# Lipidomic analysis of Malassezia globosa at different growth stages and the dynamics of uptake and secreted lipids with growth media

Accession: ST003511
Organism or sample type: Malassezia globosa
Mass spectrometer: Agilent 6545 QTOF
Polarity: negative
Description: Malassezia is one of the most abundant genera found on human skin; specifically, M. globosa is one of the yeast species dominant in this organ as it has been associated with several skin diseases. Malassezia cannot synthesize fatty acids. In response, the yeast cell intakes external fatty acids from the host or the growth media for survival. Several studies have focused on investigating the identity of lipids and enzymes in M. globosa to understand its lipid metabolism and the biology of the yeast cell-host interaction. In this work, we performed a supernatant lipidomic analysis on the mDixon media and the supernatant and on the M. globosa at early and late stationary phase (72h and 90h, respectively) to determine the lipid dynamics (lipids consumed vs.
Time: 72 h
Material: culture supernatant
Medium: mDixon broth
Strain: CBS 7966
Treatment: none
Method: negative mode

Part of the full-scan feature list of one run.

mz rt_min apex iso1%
867.578 1.27 1.0e3 -
321.211 1.27 9.0e2 -
490.318 1.27 1.9e3 -
898.607 1.27 1.6e3 64
549.288 1.27 1.6e3 -
512.303 1.27 1.1e3 -
132.013 1.28 2.3e3 -
421.228 1.28 1.8e3 -
313.239 1.28 1.7e3 -
337.207 1.28 1.7e3 -
928.599 1.28 1.6e3 73
939.632 1.28 1.4e3 61
563.319 1.28 1.1e3 -
922.546 1.28 1.0e3 59
130.017 1.28 2.3e3 -
576.200 1.28 2.2e3 -
1318.875 1.28 2.1e3 80
564.314 1.28 2.1e3 -
521.311 1.28 2.0e3 -
574.201 1.28 1.9e3 -
204.017 1.28 1.9e3 -
907.606 1.28 1.7e3 68
892.578 1.28 1.5e3 81
589.317 1.28 1.4e3 -
113.003 1.28 1.3e3 -
562.303 1.28 1.3e3 -
909.587 1.28 1.1e3 -
501.301 1.28 1.1e3 -
563.303 1.28 9.0e2 -
574.269 1.29 1.1e3 -
361.241 1.29 9.3e2 -
616.318 1.30 1.9e3 40
817.515 1.30 1.6e3 60
576.228 1.30 1.5e3 52
770.489 1.30 1.5e3 48
742.460 1.30 1.8e3 37
130.996 1.30 1.1e3 -
492.258 1.30 9.8e2 -
157.015 1.31 1.2e3 -
561.281 1.31 8.9e2 -
106.041 1.31 9.9e2 -
311.223 1.33 1.6e3 26
476.339 1.36 2.2e3 40
121.041 1.36 9.9e2 -
840.601 1.36 1.9e3 47
909.624 1.36 1.1e3 78
548.320 1.37 1.8e3 50
293.179 1.37 1.3e3 -
924.641 1.37 1.1e3 -
500.303 1.37 1.1e3 -
923.638 1.37 1.0e3 -
521.328 1.37 1.3e3 -
758.504 1.37 1.3e3 59
530.211 1.37 1.1e3 -
433.271 1.37 1.1e3 -
887.614 1.38 1.8e3 55
475.323 1.38 1.5e3 -
468.290 1.38 1.2e3 -
517.291 1.38 1.1e3 33
595.152 1.38 1.1e3 -
965.908 1.38 9.1e2 -
519.330 1.38 1.9e3 -
547.317 1.38 1.8e3 -
195.140 1.38 1.6e3 -
107.025 1.38 1.5e3 -
213.150 1.38 1.2e3 -
545.327 1.38 9.0e2 -
479.339 1.40 2.3e3 48
436.280 1.40 1.9e3 -
435.294 1.40 1.6e3 -
449.293 1.43 1.1e3 -
463.272 1.45 1.8e3 38
490.319 1.46 1.1e3 -
509.277 1.46 1.0e3 -
389.272 1.46 1.6e3 32
221.800 1.46 1.3e3 -
146.965 1.46 1.2e3 -
426.267 1.46 1.1e3 -
249.150 1.48 2.3e3 -
982.990 1.50 2.1e3 31
854.579 1.51 1.1e3 -
249.021 1.51 9.7e2 -
177.016 1.51 9.6e2 -
350.127 1.53 1.1e3 -
287.224 1.53 1.7e3 -
363.047 1.53 1.3e3 -
896.556 1.53 1.2e3 -
844.565 1.53 1.1e3 -
132.879 1.53 9.0e2 -
1186.150 1.54 2.1e3 31
293.179 1.54 2.0e3 25
523.291 1.54 1.8e3 -
524.294 1.54 1.3e3 -
843.563 1.54 1.2e3 -
503.264 1.54 1.1e3 -
525.289 1.54 1.0e3 -
266.183 1.54 9.7e2 -
897.557 1.54 2.2e3 62
745.440 1.54 1.9e3 -
551.285 1.54 1.5e3 46
761.470 1.54 1.4e3 49
311.223 1.54 1.2e3 -
127.113 1.54 1.2e3 -
606.330 1.54 1.1e3 47
909.514 1.54 1.1e3 53
365.045 1.54 1.0e3 -
985.675 1.54 9.7e2 47
542.279 1.54 9.3e2 -
520.253 1.54 8.9e2 -
134.037 1.55 2.1e3 -
747.450 1.55 1.7e3 46
478.285 1.55 1.6e3 -
520.293 1.55 1.4e3 -
233.155 1.55 1.2e3 -
122.036 1.55 1.1e3 -
577.310 1.55 1.0e3 -
139.007 1.56 1.9e3 -
478.288 1.56 1.7e3 -
421.228 1.56 1.6e3 -
297.154 1.56 1.5e3 -
522.296 1.56 1.4e3 -
340.205 1.56 1.1e3 -
121.029 1.56 1.1e3 -
337.206 1.56 9.3e2 -
528.312 1.56 9.3e2 -
550.290 1.56 1.3e3 -
309.175 1.56 1.0e3 -
550.274 1.57 2.0e3 -
598.115 1.57 1.4e3 49
596.118 1.57 1.2e3 37
521.296 1.57 1.2e3 -
121.041 1.58 9.9e2 -
377.271 1.60 1.2e3 -
450.295 1.62 9.2e2 -
447.313 1.63 9.9e2 -
449.293 1.64 1.9e3 -
176.020 1.65 1.0e3 -
201.022 1.65 1.0e3 -
220.027 1.65 9.6e2 -
174.828 1.66 1.6e3 -
449.329 1.66 1.8e3 -
171.831 1.66 1.4e3 -
1053.868 1.66 1.0e3 -
450.330 1.67 1.2e3 -
177.016 1.68 1.0e3 -
106.041 1.68 1.1e3 -
969.008 1.69 1.2e3 -
202.019 1.70 1.6e3 -
180.923 1.70 1.1e3 -
955.972 1.71 1.8e3 41
1055.866 1.71 1.1e3 -
179.014 1.71 9.4e2 -
146.964 1.72 9.9e2 -
167.836 1.72 2.0e3 -
223.798 1.75 1.5e3 -
221.024 1.76 1.1e3 -
130.997 1.77 1.3e3 -
497.314 1.78 1.7e3 -
138.860 1.79 1.2e3 -
174.956 1.79 9.2e2 -
161.004 1.79 9.1e2 -
203.016 1.80 1.5e3 -
157.871 1.80 1.2e3 -
607.351 1.80 1.1e3 28
175.022 1.80 1.1e3 -
135.005 1.80 8.9e2 -
155.874 1.82 1.5e3 -
449.328 1.82 1.2e3 -
339.201 1.87 2.2e3 27
435.293 1.87 2.2e3 26
479.301 1.87 1.5e3 -
265.148 1.87 1.1e3 -
481.300 1.87 1.8e3 33
805.562 1.87 1.7e3 71
293.178 1.87 1.1e3 -
427.263 1.87 1.1e3 -
305.105 1.87 1.0e3 -
478.304 1.87 1.0e3 -
480.303 1.88 9.2e2 -
116.025 1.88 1.2e3 -
315.255 1.88 1.0e3 -
542.296 1.88 9.0e2 -
264.967 1.92 9.9e2 -
982.991 1.93 2.4e3 35
447.313 1.93 1.5e3 46
202.019 1.93 1.2e3 -
114.936 1.94 9.5e2 -
176.020 1.95 8.9e2 -
177.017 1.95 8.9e2 -
179.013 1.96 9.4e2 -
109.041 1.98 1.8e3 -
130.041 2.00 9.0e2 -
476.264 2.01 1.4e3 -
478.304 2.01 1.9e3 -
313.169 2.01 1.5e3 -
472.273 2.01 1.1e3 -
527.152 2.01 9.4e2 -
852.571 2.02 2.3e3 71
132.013 2.02 2.2e3 -
123.012 2.02 1.6e3 -
